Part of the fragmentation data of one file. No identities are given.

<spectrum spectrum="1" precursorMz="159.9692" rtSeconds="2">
<mz>113.9637 72.9372 131.9743 90.9477 159.9693 141.9587 148.9771 56.9424 130.9665 108.9584 125.9611 106.9426 88.9321 107.9505</mz>
<intensity>100 68 46 39 18 16 13 10 8 8 6 6 5 5</intensity>
</spectrum>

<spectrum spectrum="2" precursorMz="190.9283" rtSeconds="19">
<mz>111.0088 102.9489 146.9386 87.0087 103.9203 85.0294</mz>
<intensity>100 84 54 30 22 20</intensity>
</spectrum>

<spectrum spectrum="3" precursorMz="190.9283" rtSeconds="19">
<mz>111.0086 102.9487 146.9383 87.0085</mz>
<intensity>100 85 56 30</intensity>
</spectrum>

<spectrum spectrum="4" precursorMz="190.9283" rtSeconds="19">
<mz>102.9489 146.9387 103.9203</mz>
<intensity>100 69 26</intensity>
</spectrum>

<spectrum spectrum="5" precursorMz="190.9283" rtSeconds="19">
<mz>102.9488 146.9386</mz>
<intensity>100 65</intensity>
</spectrum>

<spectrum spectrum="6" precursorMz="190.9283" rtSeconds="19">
<mz>102.9487 146.9383</mz>
<intensity>100 62</intensity>
</spectrum>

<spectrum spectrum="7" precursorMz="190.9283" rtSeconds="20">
<mz>102.9489 111.0088 146.9386 87.0087 103.9203 85.0294</mz>
<intensity>100 99 61 32 25 20</intensity>
</spectrum>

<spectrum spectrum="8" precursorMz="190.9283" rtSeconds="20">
<mz>102.9489 111.0088 146.9386 87.0087</mz>
<intensity>100 90 56 31</intensity>
</spectrum>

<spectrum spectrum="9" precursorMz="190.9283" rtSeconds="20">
<mz>102.9489 146.9387 103.9203</mz>
<intensity>100 62 24</intensity>
</spectrum>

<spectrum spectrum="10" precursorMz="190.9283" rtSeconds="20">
<mz>102.9488 146.9386</mz>
<intensity>100 68</intensity>
</spectrum>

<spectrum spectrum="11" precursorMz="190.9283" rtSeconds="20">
<mz>102.9487 146.9384</mz>
<intensity>100 61</intensity>
</spectrum>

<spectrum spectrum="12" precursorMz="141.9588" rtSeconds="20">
<mz>72.9371 113.9637 90.9477 131.9743 56.9425 108.9583 130.9665 88.9320 106.9425</mz>
<intensity>100 94 54 43 39 9 7 6 6</intensity>
</spectrum>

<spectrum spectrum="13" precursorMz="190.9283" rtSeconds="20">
<mz>112.9855 174.9556 190.9280 146.9656 146.9383 129.9755 180.9728 91.0035 154.9738 103.9201 132.8676 152.9781 116.9283 87.9251</mz>
<intensity>100 50 44 32 24 20 16 11 9 7 5 5 5 4</intensity>
</spectrum>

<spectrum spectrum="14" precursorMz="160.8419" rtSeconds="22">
<mz>160.8419</mz>
<intensity>100</intensity>
</spectrum>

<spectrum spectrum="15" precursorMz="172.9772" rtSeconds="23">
<mz>128.9508 146.9614 123.9454 105.9348 55.9346 88.9685 72.9371 90.9477 71.9293 149.9611</mz>
<intensity>100 95 51 44 34 20 19 17 15 15</intensity>
</spectrum>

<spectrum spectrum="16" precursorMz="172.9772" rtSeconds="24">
<mz>172.9771 168.9827</mz>
<intensity>100 10</intensity>
</spectrum>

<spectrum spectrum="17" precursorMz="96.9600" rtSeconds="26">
<mz>96.9601 79.9571 78.9588</mz>
<intensity>100 4 4</intensity>
</spectrum>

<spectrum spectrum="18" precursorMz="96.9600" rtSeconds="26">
<mz>96.9600 78.9588 79.9571</mz>
<intensity>100 14 4</intensity>
</spectrum>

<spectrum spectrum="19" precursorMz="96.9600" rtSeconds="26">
<mz>96.9600 78.9588</mz>
<intensity>100 6</intensity>
</spectrum>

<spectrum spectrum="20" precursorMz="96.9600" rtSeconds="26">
<mz>96.9600 78.9588</mz>
<intensity>100 9</intensity>
</spectrum>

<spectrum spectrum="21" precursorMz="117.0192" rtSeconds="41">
<mz>73.0292 117.0193 99.0087 99.9257</mz>
<intensity>100 20 10 5</intensity>
</spectrum>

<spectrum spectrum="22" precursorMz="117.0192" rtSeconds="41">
<mz>73.0292 117.0192 99.9257</mz>
<intensity>100 20 14</intensity>
</spectrum>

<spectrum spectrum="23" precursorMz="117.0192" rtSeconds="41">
<mz>73.0292 117.0191 99.0086 99.9257</mz>
<intensity>100 21 10 4</intensity>
</spectrum>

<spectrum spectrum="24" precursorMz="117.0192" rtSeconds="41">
<mz>73.0292 117.0192</mz>
<intensity>100 20</intensity>
</spectrum>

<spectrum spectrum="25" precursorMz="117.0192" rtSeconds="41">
<mz>73.0292 99.9258 117.0194</mz>
<intensity>100 21 18</intensity>
</spectrum>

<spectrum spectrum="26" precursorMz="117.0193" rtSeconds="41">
<mz>117.0192</mz>
<intensity>100</intensity>
</spectrum>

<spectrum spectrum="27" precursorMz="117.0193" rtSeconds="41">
<mz>73.0292 117.0193 99.0087</mz>
<intensity>100 22 10</intensity>
</spectrum>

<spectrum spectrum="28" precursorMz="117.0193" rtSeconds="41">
<mz>73.0292 117.0193 99.9257</mz>
<intensity>100 21 12</intensity>
</spectrum>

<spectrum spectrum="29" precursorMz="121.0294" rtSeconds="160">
<mz>121.0294</mz>
<intensity>100</intensity>
</spectrum>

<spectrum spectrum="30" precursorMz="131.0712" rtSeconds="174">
<mz>131.0712</mz>
<intensity>100</intensity>
</spectrum>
